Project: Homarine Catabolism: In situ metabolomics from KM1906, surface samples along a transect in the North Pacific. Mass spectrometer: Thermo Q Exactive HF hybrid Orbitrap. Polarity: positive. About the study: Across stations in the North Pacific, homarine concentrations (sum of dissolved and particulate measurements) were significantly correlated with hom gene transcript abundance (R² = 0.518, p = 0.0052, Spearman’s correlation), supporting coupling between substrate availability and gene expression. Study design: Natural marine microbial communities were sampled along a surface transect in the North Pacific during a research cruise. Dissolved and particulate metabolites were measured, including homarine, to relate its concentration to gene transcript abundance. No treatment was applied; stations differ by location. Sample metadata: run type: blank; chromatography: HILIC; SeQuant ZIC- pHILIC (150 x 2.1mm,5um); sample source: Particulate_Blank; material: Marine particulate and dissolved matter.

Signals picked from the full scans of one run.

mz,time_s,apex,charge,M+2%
142.123,1139,2.8e4,-,-
229.199,1140,3.9e4,-,-
227.024,1140,3.4e4,-,-
498.917,1140,3.1e4,-,-
105.074,1140,3.1e4,-,-
327.001,1141,4.4e4,-,-
279.002,1141,2.8e4,-,-
88.051,1142,3.6e4,-,-
157.134,1142,2.6e4,-,-
161.041,1142,2.4e4,-,-
603.895,1143,3.4e4,-,-
353.982,1143,2.9e4,-,-
131.118,1144,3.4e4,-,-
174.993,1144,3.3e4,-,-
336.326,1144,3.3e4,-,-
456.960,1144,3.0e4,-,-
302.999,1144,3.0e4,-,-
604.895,1144,2.6e4,-,-
142.048,1145,5.0e4,-,-
215.164,1145,2.5e4,-,-
239.964,1146,3.8e4,-,-
649.884,1146,3.7e4,-,-
202.040,1146,3.4e4,-,-
116.953,1146,3.4e4,-,-
430.959,1146,3.0e4,-,-
339.265,1146,2.8e4,-,-
301.952,1146,2.6e4,-,-
159.975,1146,2.6e4,-,-
141.114,1147,4.1e4,-,-
424.264,1147,3.4e4,-,-
497.919,1148,4.1e4,-,-
159.065,1148,3.4e4,-,-
134.964,1148,3.1e4,-,-
81.521,1148,3.5e4,-,-
229.199,1148,3.3e4,-,-
135.102,1148,3.2e4,-,-
226.034,1149,3.2e4,-,-
183.078,1149,3.0e4,-,-
122.689,1149,3.0e4,-,-
113.071,1149,2.9e4,-,-
